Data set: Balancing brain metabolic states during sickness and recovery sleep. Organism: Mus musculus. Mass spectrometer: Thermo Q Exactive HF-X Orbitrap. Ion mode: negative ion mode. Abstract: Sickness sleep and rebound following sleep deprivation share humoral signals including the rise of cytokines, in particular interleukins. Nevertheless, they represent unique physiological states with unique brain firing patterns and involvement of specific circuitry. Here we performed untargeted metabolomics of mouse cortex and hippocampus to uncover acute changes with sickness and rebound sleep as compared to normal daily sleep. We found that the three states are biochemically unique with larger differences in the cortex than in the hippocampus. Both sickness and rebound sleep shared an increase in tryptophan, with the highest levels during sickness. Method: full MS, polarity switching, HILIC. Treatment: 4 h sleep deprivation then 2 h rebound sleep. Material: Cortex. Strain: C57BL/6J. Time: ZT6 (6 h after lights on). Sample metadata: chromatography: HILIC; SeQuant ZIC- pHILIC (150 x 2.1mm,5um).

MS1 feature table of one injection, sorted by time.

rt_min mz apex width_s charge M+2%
0.13 106.041 3.0e6 5 1 -
0.13 121.052 2.8e5 6 - -
0.15 107.036 6.4e5 5 - -
0.15 120.057 3.1e5 6 - -
0.15 145.052 2.7e5 5 - -
0.15 148.052 2.7e5 11 - -
0.16 84.009 1.1e6 5 - -
0.22 101.061 3.9e6 7 - -
0.24 96.970 1.7e6 13 - -
0.24 166.994 9.9e5 18 - -
0.26 101.061 4.3e6 8 - -
0.30 84.009 1.1e6 18 - -
0.34 174.041 2.5e6 6 - -
0.34 85.029 7.3e5 5 - -
0.35 123.022 4.7e5 16 - -
0.41 121.029 4.1e6 8 - -
0.41 123.021 4.6e5 48 - -
0.45 96.969 1.8e6 37 - -
0.47 93.034 3.6e6 8 - -
0.47 174.041 2.8e6 17 - -
0.47 85.029 7.6e5 7 1 -
0.49 101.061 4.2e6 9 - -
0.49 143.108 3.2e6 50 - -
0.53 107.036 2.8e6 5 - -
0.53 109.041 2.1e6 5 1 -
0.53 132.057 1.6e6 5 - -
0.53 163.062 1.4e6 5 - -
0.53 121.052 1.3e6 5 - -
0.53 83.025 1.2e6 13 - -
0.53 148.052 1.1e6 5 - -
0.53 136.051 1.1e6 5 - -
0.53 134.036 9.9e5 5 - -
0.53 122.036 9.3e5 5 - -
0.53 145.052 9.2e5 5 - -
0.53 124.051 7.3e5 5 - -
0.53 91.030 7.3e5 5 - -
0.53 133.052 7.1e5 5 - -
0.53 120.057 6.8e5 5 - -
0.53 82.041 6.7e5 5 - -
0.53 131.036 6.5e5 6 - -
0.53 150.067 6.4e5 5 - -
0.53 175.062 6.4e5 6 - -
0.53 147.067 5.8e5 5 - -
0.53 118.041 5.8e5 5 - -
0.53 177.078 5.4e5 6 - -
0.53 135.067 5.0e5 5 - -
0.53 108.020 4.7e5 6 - -
0.53 159.068 4.5e5 8 - -
0.53 157.052 4.3e5 6 - -
0.53 162.067 4.2e5 6 - -
0.53 110.036 4.1e5 10 - -
0.53 202.073 4.0e5 9 - -
0.53 138.067 3.8e5 5 - -
0.53 95.025 3.8e5 5 - -
0.53 189.078 3.7e5 3 - -
0.53 130.041 3.6e5 5 - -
0.53 149.047 3.6e5 6 - -
0.53 121.040 3.2e5 5 - -
0.53 97.041 3.2e5 5 - -
0.53 173.083 3.1e5 6 - -
0.53 134.072 3.0e5 6 - -
0.53 105.046 2.8e5 6 - -
0.53 125.035 2.8e5 5 - -
0.53 186.078 2.7e5 7 - -
0.53 146.072 2.7e5 6 - -
0.54 73.029 2.1e6 30 - -
0.56 84.009 1.1e6 6 - -
0.58 87.045 3.5e6 32 - -
0.60 121.029 4.3e6 10 - -
0.60 93.034 3.5e6 25 - -
0.60 85.029 7.8e5 8 - -
0.62 138.019 3.5e6 51 - -
0.68 163.062 3.2e5 9 - -
0.68 121.052 2.9e5 6 - -
0.70 73.029 1.9e6 5 - -
0.70 107.036 5.8e5 8 - -
0.75 174.041 2.5e6 10 - -
0.75 76.970 3.9e5 22 - -
0.77 101.061 4.2e6 26 - -
0.77 121.029 4.0e6 17 - -
0.79 91.030 6.7e5 8 - -
0.81 107.036 2.5e6 5 - -
0.81 132.057 1.4e6 5 - -
0.81 121.052 1.1e6 5 - -
0.81 163.062 9.6e5 5 - -
0.81 148.052 7.7e5 5 - -
0.81 145.052 7.3e5 5 - -
0.81 134.036 7.2e5 5 - -
0.81 136.051 6.6e5 5 - -
0.81 133.052 6.1e5 5 - -
0.81 122.036 5.2e5 5 - -
0.81 120.057 4.8e5 10 - -
0.81 131.036 4.7e5 5 - -
0.81 175.062 4.6e5 6 - -
0.81 159.068 4.4e5 8 - -
0.81 177.078 4.3e5 6 - -
0.81 118.041 4.2e5 5 - -
0.81 150.067 4.2e5 5 - -
0.81 171.068 4.0e5 7 - -
0.81 147.067 4.0e5 5 - -
0.81 157.052 3.7e5 7 - -
0.81 130.041 3.2e5 5 - -
0.81 173.083 3.0e5 5 - -
0.81 108.020 3.0e5 7 - -
0.81 149.047 2.9e5 7 - -
0.81 162.067 2.8e5 5 - -
0.81 189.078 2.8e5 6 - -
0.81 202.073 2.7e5 5 - -
0.87 130.041 3.0e5 6 - -
0.91 174.041 2.5e6 9 - -
0.91 85.029 7.9e5 9 1 4
0.96 121.029 4.0e6 5 - -
0.96 87.045 3.4e6 5 - -
0.96 93.034 3.3e6 5 - -
1.02 93.034 3.5e6 8 - -
1.04 107.036 2.4e6 3 - -
1.04 109.041 1.7e6 7 - -
1.04 121.052 1.2e6 3 - -
1.04 145.052 9.2e5 5 - -
1.04 148.052 8.4e5 3 - -
1.04 134.036 7.5e5 3 - -
1.04 122.036 7.0e5 3 - -
1.04 120.057 6.0e5 6 - -
1.04 124.051 5.7e5 6 - -
1.04 175.062 5.4e5 3 - -
1.04 177.078 5.2e5 5 - -
1.04 171.067 5.1e5 6 - -
1.04 157.052 4.7e5 6 - -
1.04 118.041 4.4e5 3 - -
1.04 110.036 4.3e5 8 - -
1.04 162.067 4.1e5 3 - -
1.04 130.041 3.9e5 5 - -
1.04 149.047 3.9e5 7 - -
1.04 108.020 3.8e5 5 - -
1.04 189.078 3.1e5 5 - -
1.04 95.025 3.1e5 6 - -
1.04 135.067 3.1e5 3 - -
1.04 186.078 2.9e5 5 - -
1.04 134.072 2.8e5 5 - -
1.06 132.057 1.5e6 3 - -
1.06 163.062 1.1e6 3 - -
1.06 136.051 7.7e5 5 - -
1.06 91.030 7.2e5 8 - -
1.06 133.052 6.0e5 5 - -
1.06 150.067 5.5e5 5 - -
1.06 131.036 5.3e5 5 - -
1.06 82.041 5.0e5 5 - -
1.06 92.025 5.0e5 8 - -
1.06 159.068 4.6e5 6 - -
1.06 147.068 4.5e5 3 - -
1.06 105.046 3.1e5 7 - -
1.06 81.046 2.9e5 6 - -
1.06 138.067 2.9e5 5 - -
1.14 84.009 1.2e6 38 - -
1.15 121.029 4.0e6 8 - -
1.15 93.034 3.6e6 7 - -
1.15 219.175 2.9e6 60 - -
1.15 174.041 2.2e6 5 - -
1.17 129.092 2.5e6 33 - -
1.21 91.030 6.0e5 6 - -
1.21 132.057 5.5e5 5 - -
1.21 120.057 3.9e5 9 - -
1.21 841.504 3.0e5 8 - -
1.23 93.035 3.3e6 9 - -
1.23 421.226 1.3e6 11 1 -
1.23 865.503 1.2e6 7 1 13
1.23 334.225 2.8e5 7 - -
1.25 506.989 3.7e6 11 1 -
1.25 442.993 3.4e6 10 1 -
1.25 473.282 2.8e6 9 1 8
1.25 353.215 1.0e6 10 1 -
1.25 412.983 7.2e5 13 - -
1.25 309.174 6.4e5 8 - -
1.25 81.297 5.6e5 10 - -
1.25 353.200 4.9e5 10 - -
1.25 769.503 4.8e5 8 1 -
1.25 882.530 4.5e5 8 - -
1.25 81.298 4.4e5 10 - -
1.25 337.205 3.4e5 8 - -
1.25 84.801 2.6e5 11 - -
1.27 87.045 3.6e6 16 - -
1.27 333.256 3.2e6 9 1 -
1.27 416.761 2.2e6 8 2 -
1.27 885.551 1.8e6 8 1 11
1.27 786.530 1.4e6 8 1 -
1.27 513.275 1.3e6 8 1 -
1.27 883.535 1.1e6 8 1 -
1.27 323.168 8.5e5 9 - -
1.27 279.163 6.9e5 11 - -
1.27 788.546 6.6e5 7 1 -
1.27 303.222 6.5e5 7 - -
1.27 878.499 6.3e5 8 1 -
1.27 832.515 6.2e5 7 1 -
1.27 77.793 5.7e5 10 - -
1.27 337.184 5.7e5 7 - -
1.27 77.794 5.4e5 9 - -
1.27 760.514 5.3e5 7 1 -
1.27 66.288 4.7e5 9 - -
1.27 66.288 4.1e5 9 - -
1.27 266.147 3.5e5 8 - -
